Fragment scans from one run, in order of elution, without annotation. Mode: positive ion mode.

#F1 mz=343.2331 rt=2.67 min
MAJOR	74.097
MINOR	235.896	177.939	146.815

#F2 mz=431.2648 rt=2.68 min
MAJOR	74.097
MINOR	399.171	312.169	57.070

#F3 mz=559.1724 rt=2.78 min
MAJOR	276.041	217.814
MINOR	306.121	303.357	303.319	102.010

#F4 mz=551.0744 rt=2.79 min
MAJOR	389.083	298.023	201.991
MINOR	549.078	487.083	224.837	224.816	155.897	71.983

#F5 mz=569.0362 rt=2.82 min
MAJOR	569.036	352.006	140.016
MINOR	493.990	442.905	432.045	414.032	340.828	333.995	308.311	264.983	226.991	224.821	220.010	181.993	156.011	116.027	108.044

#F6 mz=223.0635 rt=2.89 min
MAJOR	223.063	95.951

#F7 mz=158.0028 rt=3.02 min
MAJOR	125.003	106.992	97.008
MINOR	78.997	72.081

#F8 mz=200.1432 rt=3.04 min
MAJOR	200.143
MINOR	194.943	171.103	170.096	101.080	75.100	74.097

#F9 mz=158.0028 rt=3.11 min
MAJOR	125.003	106.992	97.008
MINOR	148.019	113.060	78.998	72.081

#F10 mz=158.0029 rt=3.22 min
MAJOR	125.003	106.992	97.008
MINOR	78.997	72.081

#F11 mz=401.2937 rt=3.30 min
MAJOR	74.097
MINOR	224.826	224.801	137.948	105.893

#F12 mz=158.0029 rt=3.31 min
MAJOR	125.003	106.992	97.008
MINOR	78.998

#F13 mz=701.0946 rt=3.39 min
MAJOR	355.045	333.062	218.815
MINOR	404.220	303.324	154.145	150.967	148.018

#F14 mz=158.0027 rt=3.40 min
MAJOR	125.003	106.992	97.008
MINOR	148.019	113.060	78.998	72.081

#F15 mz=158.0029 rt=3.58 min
MAJOR	125.003	106.992	97.008
MINOR	78.997	72.081

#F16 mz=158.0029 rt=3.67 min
MAJOR	125.003	106.992	97.008
MINOR	148.018	78.998	72.081

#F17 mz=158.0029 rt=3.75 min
MAJOR	125.003	106.992	97.008
MINOR	148.018	113.060	78.998	72.081

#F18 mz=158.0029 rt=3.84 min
MAJOR	125.003	106.992	97.008
MINOR	148.018	78.998	72.081

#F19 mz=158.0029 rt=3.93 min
MAJOR	125.003	106.992	97.008
MINOR	78.998

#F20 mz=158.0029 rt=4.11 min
MAJOR	125.003	106.992	97.008
MINOR	148.019	113.060	78.997	72.081

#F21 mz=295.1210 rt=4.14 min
MAJOR	295.121	128.016	127.012	70.041
MINOR	140.991	71.044	71.038	69.070

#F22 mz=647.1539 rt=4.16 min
MAJOR	647.153	425.073	374.051	372.052	149.972
MINOR	423.074	373.059	303.333	281.062	274.142	273.242	220.243	220.217	207.187	178.879	151.970	138.826	71.904

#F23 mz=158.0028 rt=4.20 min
MAJOR	125.003	106.992	97.008
MINOR	148.018	78.997	72.081

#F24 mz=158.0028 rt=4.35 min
MAJOR	125.003	106.992	102.092	97.008
MINOR	148.018	78.997	72.081	57.070

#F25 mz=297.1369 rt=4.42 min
MAJOR	297.136	219.968	219.941	128.016	127.012	71.044	70.041
MINOR	283.031	225.044	156.046	154.858	153.924	71.037	50.923	50.902

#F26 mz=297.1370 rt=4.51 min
MAJOR	297.137	224.814	128.016	127.012	70.041
MINOR	283.029	145.030	132.134	131.072	71.044

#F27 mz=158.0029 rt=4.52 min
MAJOR	125.003	106.992	97.008
MINOR	148.019	78.998	72.081

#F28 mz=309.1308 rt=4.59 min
MAJOR	309.130
MINOR	303.343	97.972	80.948	79.047	51.001

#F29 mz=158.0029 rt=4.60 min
MAJOR	125.003	106.992	97.008
MINOR	113.060	78.998	72.081

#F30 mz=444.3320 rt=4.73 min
MAJOR	220.874	74.097
MINOR	340.760	57.071

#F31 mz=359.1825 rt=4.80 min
MAJOR	359.182	219.133
MINOR	347.774	303.318	270.743	254.176	219.160	77.981	77.919

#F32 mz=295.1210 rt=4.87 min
MAJOR	127.012	71.044	70.041
MINOR	295.121	128.016	71.038

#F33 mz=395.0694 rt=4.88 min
MAJOR	372.053	354.043	336.032	301.974	266.999	149.972
MINOR	395.070	285.010	258.982	224.817	224.794	203.061	163.987	116.951	62.930

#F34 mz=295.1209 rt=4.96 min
MAJOR	127.012	71.044	70.041
MINOR	295.121	128.016	71.038

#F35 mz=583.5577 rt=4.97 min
MAJOR	296.275	114.072	71.086	57.070
MINOR	583.553	499.477	441.915	288.150	270.277	224.820	224.799	146.995	85.102	50.900

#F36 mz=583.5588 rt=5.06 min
MAJOR	296.276
MINOR	583.560	295.276	270.279	223.869	114.072	71.086	57.070

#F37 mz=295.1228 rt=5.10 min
MAJOR	70.041
MINOR	295.119	224.823	224.800	128.015	127.012	71.044	71.037

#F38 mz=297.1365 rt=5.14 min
MAJOR	70.041
MINOR	297.137	128.016	127.012	71.044	71.038

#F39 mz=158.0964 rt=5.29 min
MAJOR	158.096	125.003	106.992	97.008
MINOR	148.018	113.060	102.092	78.997	72.081

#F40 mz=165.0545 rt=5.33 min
MAJOR	165.054
MINOR	150.031	148.087	141.980	137.059	135.044	124.087	123.044	122.036	109.101	109.065	107.061	107.050	107.012	105.034	95.086	95.049	79.055

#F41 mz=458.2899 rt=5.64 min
MAJOR	74.097
MINOR	133.065	57.071

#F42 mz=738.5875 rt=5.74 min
MAJOR	118.050	72.045
MINOR	377.701	367.285	310.067	303.327	252.740	81.070	62.061

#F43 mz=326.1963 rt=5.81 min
MAJOR	303.179	237.097	171.014	155.019
MINOR	221.102	153.004

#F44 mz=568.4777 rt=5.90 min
MAJOR	74.097
MINOR	303.323	57.070

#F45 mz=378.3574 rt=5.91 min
MAJOR	218.375	74.097
MINOR	233.003	218.354	149.484	98.288	57.071

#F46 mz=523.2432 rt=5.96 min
MAJOR	303.330	218.187	218.160	74.097
MINOR	433.148	91.098	55.959

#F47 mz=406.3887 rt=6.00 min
MAJOR	217.807	74.097
MINOR	303.322	216.011	166.880	116.124	91.042	83.950	64.957	57.071

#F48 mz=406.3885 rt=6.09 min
MAJOR	74.097
MINOR	217.829	217.802	57.070

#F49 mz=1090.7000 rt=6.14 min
MAJOR	1090.697	832.498	760.519	721.447	391.267
MINOR	1072.611	734.502	689.477	590.418	463.254	375.274	365.253	347.246	320.232	281.184	226.952	224.844	167.992

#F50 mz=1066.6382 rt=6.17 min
MAJOR	1066.637	1048.628	724.459	684.466	369.139	365.252	286.113
MINOR	1030.614	729.413	711.402	706.450	702.476	498.265	476.284	453.245	387.234	289.149	271.164

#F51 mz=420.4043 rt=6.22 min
MAJOR	74.097
MINOR	219.124	57.071

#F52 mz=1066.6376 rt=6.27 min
MAJOR	1066.638	1048.630	724.459	369.139	365.254
MINOR	1030.611	729.412	706.450	702.484	684.468	498.268	476.284	453.246	387.234	304.123	303.310	289.151	286.113

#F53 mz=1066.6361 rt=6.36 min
MAJOR	1066.638	1048.626	738.467	365.251
MINOR	1030.601	724.463	698.480	498.263	476.282	453.244	381.670	369.136	355.124	286.113	255.008	235.767	224.160

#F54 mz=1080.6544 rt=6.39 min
MAJOR	1080.653	1062.643	738.475	365.253	217.920
MINOR	1044.616	729.405	716.482	711.398	698.478	498.261	453.245	369.138	303.336	289.149	286.112	217.893	216.923

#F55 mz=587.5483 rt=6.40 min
MAJOR	587.548
MINOR	303.344	303.310	262.880	119.045

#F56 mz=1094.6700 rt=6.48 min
MAJOR	1094.670	1076.657	752.490	369.140
MINOR	1058.633	734.482	730.507	729.412	712.499	711.399	498.264	476.281	453.245	365.251	303.346	303.308	289.149	286.115

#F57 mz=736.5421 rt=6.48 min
MAJOR	74.097
MINOR	551.327	495.265	439.204	224.858	224.836	57.071

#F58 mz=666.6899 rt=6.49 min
MAJOR	327.337	311.295	310.310	309.327	74.097
MINOR	303.312	90.977	57.071

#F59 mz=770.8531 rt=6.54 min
MAJOR	226.951	158.964	90.977
MINOR	677.833	474.931	362.927	294.942	224.868	224.844	214.158	195.864	161.937	132.101	105.111	104.107

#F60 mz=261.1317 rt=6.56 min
MAJOR	261.130
MINOR	240.910	230.918	224.851	136.075	135.004	107.049	70.066

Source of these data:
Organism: Bacillus subtilis
Mass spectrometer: Q Exactive HF
Preparation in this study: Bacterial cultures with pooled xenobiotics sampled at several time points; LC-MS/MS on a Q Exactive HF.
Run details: method: Q Exactive HF; time: time point 1
Title: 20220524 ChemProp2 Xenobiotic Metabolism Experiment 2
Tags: cyproconazole, Asulam, sulfamethoxazole, sulfadimethoxine
